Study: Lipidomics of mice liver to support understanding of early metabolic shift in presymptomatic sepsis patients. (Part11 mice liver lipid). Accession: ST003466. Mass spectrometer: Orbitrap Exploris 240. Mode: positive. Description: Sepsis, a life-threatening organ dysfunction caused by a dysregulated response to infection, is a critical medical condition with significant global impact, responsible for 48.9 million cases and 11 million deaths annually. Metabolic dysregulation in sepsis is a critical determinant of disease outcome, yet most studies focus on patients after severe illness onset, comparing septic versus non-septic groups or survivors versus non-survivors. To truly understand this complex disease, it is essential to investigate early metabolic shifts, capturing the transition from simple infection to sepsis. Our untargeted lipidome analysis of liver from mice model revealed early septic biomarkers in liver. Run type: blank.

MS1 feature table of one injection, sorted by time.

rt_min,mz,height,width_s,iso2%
13.62,937.270,1.3e5,3,-
13.62,425.363,1.0e5,24,-
13.62,1114.826,8.9e4,3,-
13.62,956.210,7.5e4,8,-
13.62,949.705,6.9e4,6,-
13.62,718.532,6.8e4,8,-
13.62,1006.791,6.0e4,5,-
13.62,624.640,5.4e4,7,-
13.62,1215.747,4.7e4,11,-
13.63,640.587,1.0e5,23,-
13.63,797.584,8.4e4,7,-
13.63,557.348,7.0e4,10,-
13.63,833.504,6.1e4,7,-
13.63,728.603,5.3e4,22,-
13.63,476.838,4.7e4,3,-
13.64,814.284,1.1e5,4,-
13.64,604.790,6.9e4,11,-
13.64,617.466,6.6e4,22,-
13.64,663.166,6.5e4,8,-
13.64,592.499,6.1e4,7,-
13.65,815.285,1.1e5,3,-
13.65,768.062,5.1e4,5,-
13.65,629.195,5.0e4,7,-
13.65,674.505,4.9e4,5,-
13.65,699.516,4.7e4,10,-
13.65,825.654,4.6e4,3,-
13.66,543.842,8.7e4,13,-
13.66,294.878,6.6e4,62,-
13.66,473.377,5.5e4,7,-
13.67,554.426,7.5e4,42,-
13.67,953.582,5.0e4,5,-
13.67,847.620,5.0e4,5,-
13.68,591.496,1.8e5,9,-
13.68,760.555,1.2e5,10,-
13.68,983.258,1.0e5,4,-
13.68,699.596,6.1e4,40,-
13.68,551.345,5.2e4,3,-
13.68,736.206,5.1e4,5,-
13.69,782.583,4.5e4,7,-
13.71,447.346,1.3e5,27,-
13.71,982.258,9.7e4,5,-
13.71,767.562,7.7e4,8,-
13.71,996.604,6.3e4,80,-
13.71,1194.817,5.5e4,11,-
13.71,299.062,4.9e4,5,-
13.71,312.363,4.7e4,5,-
13.72,706.495,1.7e5,25,-
13.72,817.943,7.4e4,15,-
13.72,469.296,6.8e4,20,-
13.72,970.739,6.2e4,11,-
13.72,1021.847,5.4e4,12,-
13.72,795.582,5.3e4,7,-
13.72,1216.747,4.7e4,5,-
13.73,762.560,7.8e4,16,-
13.73,742.618,7.1e4,9,-
13.73,1072.298,6.8e4,26,-
13.73,837.292,5.3e4,7,-
13.73,476.838,4.9e4,33,-
13.73,933.691,4.8e4,3,-
13.74,875.652,9.6e4,24,-
13.74,703.546,7.1e4,11,-
13.74,463.131,6.6e4,24,-
13.74,498.452,5.9e4,12,-
13.74,300.202,4.7e4,18,-
13.75,1014.751,8.4e4,5,-
13.75,698.593,8.0e4,16,-
13.75,797.928,7.1e4,9,-
13.75,643.818,6.4e4,5,-
13.75,538.539,6.0e4,18,-
13.75,821.501,5.1e4,6,-
13.75,587.868,5.1e4,13,-
13.75,953.581,4.6e4,6,-
13.76,445.120,8.4e4,71,-
13.76,408.851,8.1e4,46,-
13.76,729.497,7.6e4,52,-
13.76,894.998,7.2e4,6,-
13.76,964.712,6.7e4,15,-
13.78,522.597,8.1e4,29,-
13.78,305.303,5.8e4,73,-
13.78,631.393,5.5e4,24,-
13.78,898.668,5.5e4,7,-
13.78,225.132,5.4e4,20,-
13.78,413.266,5.3e4,9,-
13.78,627.235,5.2e4,22,-
13.78,595.372,4.8e4,12,-
13.79,937.753,8.6e4,33,-
13.79,836.622,8.0e4,9,-
13.79,565.855,6.6e4,25,-
13.79,286.927,6.5e4,16,-
13.79,798.597,6.5e4,4,-
13.79,643.528,5.8e4,5,-
13.79,584.358,5.5e4,11,-
13.79,604.456,5.2e4,9,-
13.79,794.081,4.9e4,5,-
13.79,641.591,4.5e4,5,-
13.80,808.592,7.3e4,12,-
13.80,832.609,6.0e4,8,-
13.80,1013.750,6.0e4,8,-
13.80,754.656,5.6e4,10,-
13.80,745.456,5.5e4,11,-
13.82,686.203,1.3e5,57,-
13.82,728.533,4.7e4,8,-
13.83,869.646,6.8e4,7,-
13.83,238.099,5.3e4,24,-
13.84,535.335,7.8e4,62,-
13.84,1011.289,6.5e4,3,-
13.84,818.275,6.2e4,14,-
13.84,482.856,6.2e4,18,-
13.84,761.220,5.8e4,5,-
13.84,701.860,5.5e4,6,-
13.85,628.551,1.7e5,16,-
13.85,978.833,9.8e4,10,-
13.85,633.507,8.5e4,18,-
13.85,628.382,8.0e4,34,-
13.85,1006.866,7.8e4,4,-
13.85,477.301,7.2e4,61,-
13.85,837.619,7.1e4,4,-
13.85,624.138,6.3e4,9,-
13.85,242.925,6.3e4,68,-
13.85,776.573,5.9e4,9,-
13.85,656.582,5.2e4,30,-
13.85,675.511,4.7e4,7,-
13.86,756.634,1.2e5,12,-
13.86,955.758,1.0e5,5,-
13.86,550.629,8.6e4,45,-
13.86,491.309,6.3e4,18,-
13.86,767.064,5.9e4,5,-
13.86,943.702,4.8e4,3,-
13.87,922.771,1.7e5,7,-
13.87,927.728,8.3e4,11,-
13.87,760.058,7.6e4,7,-
13.87,798.924,6.4e4,6,-
13.87,856.304,6.0e4,8,-
13.87,697.654,5.8e4,14,-
13.87,914.680,5.1e4,4,-
13.88,914.347,7.4e4,10,-
13.88,797.581,5.6e4,9,-
13.88,649.480,4.8e4,11,-
13.89,629.554,6.9e4,27,-
13.89,232.928,6.1e4,26,-
13.89,584.438,5.5e4,37,-
13.89,492.405,5.5e4,17,-
13.89,817.943,5.3e4,5,-
13.89,1101.314,5.0e4,9,-
13.89,770.562,5.0e4,7,-
13.89,267.003,4.6e4,18,-
13.90,718.531,8.3e4,13,-
13.90,656.495,5.4e4,7,-
13.90,636.556,4.9e4,22,-
13.91,728.495,1.1e5,56,-
13.91,520.486,1.0e5,32,-
13.91,499.314,1.0e5,57,-
13.91,1056.277,8.0e4,12,-
13.91,743.544,7.5e4,5,-
13.91,761.466,7.0e4,81,-
13.91,705.520,6.8e4,12,-
13.91,672.491,6.3e4,27,-
13.91,557.445,5.1e4,18,-
13.92,1278.407,1.5e5,3,-
13.92,1277.407,1.2e5,3,-
13.92,757.555,7.6e4,4,-
13.92,554.855,5.6e4,67,-
13.92,712.609,5.4e4,18,-
13.92,830.609,5.4e4,7,-
13.94,726.624,6.2e4,43,-
13.94,840.622,6.0e4,9,-
13.94,806.593,6.0e4,5,-
13.94,485.388,5.4e4,14,-
13.94,299.062,4.9e4,11,-
13.95,797.929,7.3e4,7,-
13.96,721.206,1.1e5,7,-
13.96,782.581,9.6e4,15,-
13.96,294.867,5.8e4,29,-
13.96,643.818,5.2e4,7,-
13.96,535.837,4.8e4,7,-
13.96,352.306,4.7e4,7,-
13.97,1040.335,1.0e5,3,85
13.97,778.584,8.5e4,56,-
13.97,701.193,8.3e4,53,-
13.97,803.590,6.5e4,9,-
13.98,746.560,7.8e4,13,-
13.98,1058.275,7.6e4,8,-
13.98,911.667,7.5e4,5,-
13.98,784.573,7.2e4,7,-
13.98,869.650,5.7e4,6,-
13.98,473.378,5.2e4,5,-
13.98,541.450,5.0e4,5,-
13.99,628.464,6.4e4,7,-
13.99,469.296,6.3e4,18,-
13.99,1042.770,5.1e4,9,-
14.00,668.619,1.4e5,41,-
14.00,711.522,6.9e4,16,-
14.00,956.210,6.9e4,24,-
14.00,898.666,6.0e4,13,-
14.00,762.560,5.6e4,7,-
14.00,1071.788,5.5e4,5,-
14.00,559.424,5.3e4,33,-
14.00,563.466,4.8e4,13,-
14.00,568.348,4.8e4,18,-
14.01,836.622,7.9e4,7,-
